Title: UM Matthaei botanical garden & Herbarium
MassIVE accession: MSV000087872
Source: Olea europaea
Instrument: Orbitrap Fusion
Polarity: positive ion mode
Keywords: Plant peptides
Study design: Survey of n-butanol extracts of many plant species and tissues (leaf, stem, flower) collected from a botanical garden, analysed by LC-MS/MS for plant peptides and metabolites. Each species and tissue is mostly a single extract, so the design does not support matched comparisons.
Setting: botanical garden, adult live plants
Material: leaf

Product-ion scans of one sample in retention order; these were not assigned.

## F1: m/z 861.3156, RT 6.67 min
(250.1066,8) | (401.1209,9) | (499.1779,11) |
(501.1964,16) | (563.1711,6) | (565.1688,14) |
(591.1689,5) | (593.1631,19) | (597.1934,39) |
(607.1766,10) | (625.1878,56) | (649.2222,10) |
(667.2344,10) | (681.2570,6) | (699.2621,60) |
(759.2462,18) | (787.2401,39) | (861.3131,100)

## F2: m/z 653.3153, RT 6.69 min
(104.9682,6) | (137.0591,10) | (188.9267,7) |
(233.0422,26) | (237.0738,10) | (265.0682,84) |
(321.1310,39) | (337.1613,50) | (339.1406,81) |
(386.7329,7) | (436.8872,7) | (436.9517,7) |
(551.2467,28) | (579.2442,30) | (610.7214,7) |
(653.3155,100)

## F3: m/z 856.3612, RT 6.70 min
(137.0597,100) | (151.0390,24) | (165.0546,84) |
(183.0649,4) | (193.0494,13) | (207.0652,4) |
(207.1013,9) | (225.0755,12) | (267.1228,11) |
(281.1376,4) | (287.0890,2) | (335.2576,3) |
(343.1175,7) | (361.1318,2)

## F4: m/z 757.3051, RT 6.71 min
(137.0599,1) | (184.0733,15) | (185.0771,2) |
(299.0888,3) | (321.1306,1) | (323.1098,12) |
(407.1314,1) | (457.1830,24) | (499.2086,2) |
(599.2096,4) | (683.2333,1) | (685.2495,1) |
(757.3036,100)

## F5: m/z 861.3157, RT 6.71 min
(373.1283,4) | (401.1206,6) | (425.1061,8) |
(427.1225,10) | (457.1823,4) | (565.1669,24) |
(579.1841,12) | (593.1646,17) | (597.1937,75) |
(607.1735,10) | (625.1890,84) | (649.2216,11) |
(667.2341,6) | (681.2517,8) | (699.2607,88) |
(759.2430,25) | (787.2407,56) | (861.3141,100)

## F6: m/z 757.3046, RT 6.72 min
(121.0651,2) | (137.0599,7) | (184.0734,79) |
(185.0766,8) | (299.0886,14) | (319.8906,2) |
(321.0974,2) | (321.1320,6) | (323.1099,53) |
(351.1036,3) | (407.1313,5) | (457.1833,95) |
(459.2049,2) | (499.2074,3) | (599.2110,4) |
(683.2335,3) | (757.3040,100)

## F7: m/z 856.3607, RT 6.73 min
(137.0597,45) | (151.0389,20) | (165.0546,100) |
(183.0647,6) | (193.0497,11) | (207.0653,6) |
(207.1014,9) | (225.0755,12) | (267.1222,9) |
(269.0824,2) | (281.1385,5) | (329.1032,3) |
(335.2601,3) | (343.1172,16) | (361.1290,3) |
(403.1762,4) | (493.1544,2) | (609.2311,3)

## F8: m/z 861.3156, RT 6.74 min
(373.1260,5) | (401.1202,7) | (427.1224,7) |
(457.1820,7) | (563.1735,5) | (565.1666,23) |
(579.1880,11) | (593.1623,21) | (597.1946,73) |
(607.1779,7) | (625.1890,74) | (625.2875,5) |
(649.2239,14) | (667.2361,8) | (699.2623,88) |
(759.2463,32) | (787.2430,45) | (861.3154,100)

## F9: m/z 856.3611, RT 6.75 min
(137.0597,73) | (151.0388,16) | (165.0546,100) |
(193.0495,10) | (207.0650,5) | (207.1014,8) |
(225.0759,8) | (267.1219,6) | (269.0793,3) |
(281.1385,6) | (329.1011,6) | (335.2567,8) |
(343.1174,24) | (361.1274,7) | (403.1746,3)

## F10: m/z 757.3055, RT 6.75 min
(124.9999,1) | (137.0597,1) | (184.0732,33) |
(185.0770,4) | (299.0884,2) | (321.1316,1) |
(323.1096,4) | (339.1043,1) | (407.1314,1) |
(441.1867,2) | (457.1830,17) | (599.2116,1) |
(683.2323,1) | (757.3032,100)

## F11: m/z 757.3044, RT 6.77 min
(137.0598,6) | (184.0733,58) | (185.0762,7) |
(299.0888,9) | (321.1315,2) | (323.1101,22) |
(339.1062,2) | (355.1493,5) | (407.1310,6) |
(429.1882,2) | (441.1888,1) | (457.1825,40) |
(599.2119,4) | (683.2299,4) | (685.2474,4) |
(710.3331,1) | (745.9096,1) | (757.3037,100)

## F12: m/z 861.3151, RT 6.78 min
(369.0960,6) | (383.1108,7) | (401.1206,19) |
(457.1854,12) | (499.1794,6) | (563.1735,35) |
(565.1676,19) | (579.1857,12) | (593.1630,17) |
(597.1928,63) | (607.1819,9) | (625.1893,79) |
(649.2294,9) | (667.2357,9) | (699.2623,73) |
(759.2454,24) | (787.2399,47) | (861.3152,100)

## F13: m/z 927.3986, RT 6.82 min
(369.0940,4) | (373.1255,11) | (401.1204,53) |
(475.1937,100)

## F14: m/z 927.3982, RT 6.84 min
(369.0934,5) | (373.1259,10) | (401.1205,54) |
(475.1937,100)

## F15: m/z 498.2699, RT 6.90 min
(123.0441,2) | (137.0596,100) | (151.0389,27) |
(152.0423,11) | (165.0544,3) | (193.0494,12) |
(194.0529,6) | (199.0959,2) | (207.1015,23) |
(208.1048,16) | (249.1123,3) | (250.1149,3) |
(267.1224,19) | (268.1258,6) | (281.1378,6) |
(282.1412,3) | (403.1748,10) | (448.2049,6)

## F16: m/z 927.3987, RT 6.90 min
(369.0938,3) | (373.1255,11) | (401.1204,57) |
(475.1936,100)

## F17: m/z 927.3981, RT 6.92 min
(369.0934,4) | (373.1255,11) | (401.1205,54) |
(475.1937,100)

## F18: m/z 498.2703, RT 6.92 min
(137.0597,100) | (151.0390,19) | (152.0422,6) |
(165.0547,3) | (193.0495,8) | (194.0533,2) |
(207.1014,11) | (208.1052,5) | (267.1228,15) |
(281.1383,4) | (403.1761,4)

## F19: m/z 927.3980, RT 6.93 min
(369.0938,3) | (373.1255,10) | (401.1204,49) |
(475.1937,100)

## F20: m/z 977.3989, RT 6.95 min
(321.1302,7) | (417.1505,3) | (431.1313,7) |
(435.1612,8) | (445.1471,7) | (463.1573,100) |
(501.2078,3) | (519.2202,38) | (537.2306,97)

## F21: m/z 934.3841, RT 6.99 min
(125.9690,3) | (137.0597,14) | (186.0524,4) |
(242.1152,36) | (286.1047,100) | (313.2732,6) |
(369.0943,4) | (373.1251,9) | (401.1209,45) |
(461.9965,4) | (475.1937,92) | (482.1780,47) |
(482.7652,3) | (514.3607,3) | (757.5688,3)

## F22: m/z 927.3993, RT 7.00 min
(369.0942,6) | (373.1254,12) | (401.1204,59) |
(475.1936,100)

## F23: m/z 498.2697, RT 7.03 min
(137.0597,100) | (151.0390,15) | (152.0425,5) |
(165.0542,3) | (193.0493,6) | (194.0525,2) |
(207.1015,10) | (208.1048,4) | (267.1227,14) |
(281.1404,3) | (403.1754,6)

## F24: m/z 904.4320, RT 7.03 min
(137.0597,100) | (151.0389,6) | (193.0494,3) |
(207.1014,9) | (267.1226,21) | (281.1378,5) |
(403.1751,13)

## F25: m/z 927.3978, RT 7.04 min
(369.0937,5) | (373.1255,13) | (401.1205,55) |
(475.1936,100)

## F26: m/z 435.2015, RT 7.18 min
(91.0548,2) | (137.0597,100) | (151.0390,12) |
(165.0545,3) | (193.0494,6) | (207.1015,7) |
(267.1224,7) | (298.1084,2) | (299.1115,6)

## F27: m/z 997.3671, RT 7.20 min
(137.0595,9) | (299.0900,3) | (355.1525,4) |
(369.0947,8) | (383.1105,4) | (385.1245,3) |
(401.1201,15) | (456.1763,5) | (457.1829,33) |
(556.0461,2) | (561.1601,2) | (562.1656,2) |
(563.1742,32) | (619.2342,16) | (635.2314,24) |
(636.2373,2) | (637.2468,24) | (997.3669,100)

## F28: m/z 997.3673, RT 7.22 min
(137.0598,5) | (299.0898,4) | (355.1524,3) |
(369.0948,4) | (383.1085,3) | (385.1270,2) |
(401.1207,9) | (456.1758,5) | (457.1834,25) |
(561.1617,2) | (562.1693,2) | (563.1735,24) |
(619.2353,10) | (635.2304,31) | (636.2426,4) |
(637.2458,31) | (839.2793,2) | (997.3670,100)

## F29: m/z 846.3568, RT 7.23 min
(137.0597,100) | (151.0390,33) | (165.0547,18) |
(193.0492,10) | (205.0495,5) | (207.1013,26) |
(237.0763,6) | (257.0804,5) | (267.1219,10) |
(271.0966,11) | (281.0799,5) | (281.1376,16) |
(299.0908,16) | (341.1017,13) | (359.1133,12) |
(417.1317,5) | (435.1421,9) | (846.3557,9)

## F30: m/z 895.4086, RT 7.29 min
(353.0982,4) | (357.1302,12) | (385.1253,51) |
(459.1984,100)

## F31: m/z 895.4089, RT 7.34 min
(353.0994,5) | (357.1305,11) | (385.1254,63) |
(459.1986,100)

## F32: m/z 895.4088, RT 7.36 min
(161.0774,2) | (259.8109,2) | (335.9537,2) |
(353.0979,3) | (357.1304,12) | (385.1253,59) |
(449.9277,2) | (459.1985,100) | (628.9340,2) |
(746.0081,2) | (783.3206,2)

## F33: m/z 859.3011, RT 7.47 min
(83.0497,4) | (95.0494,2) | (111.0444,14) |
(123.0440,2) | (151.0389,31) | (165.0551,5) |
(175.0386,3) | (183.0649,2) | (193.0494,13) |
(207.1015,22) | (211.0604,2) | (249.1121,3) |
(267.1227,8) | (271.0598,100) | (281.1378,5) |
(381.0974,3) | (395.1697,5) | (433.1127,8)
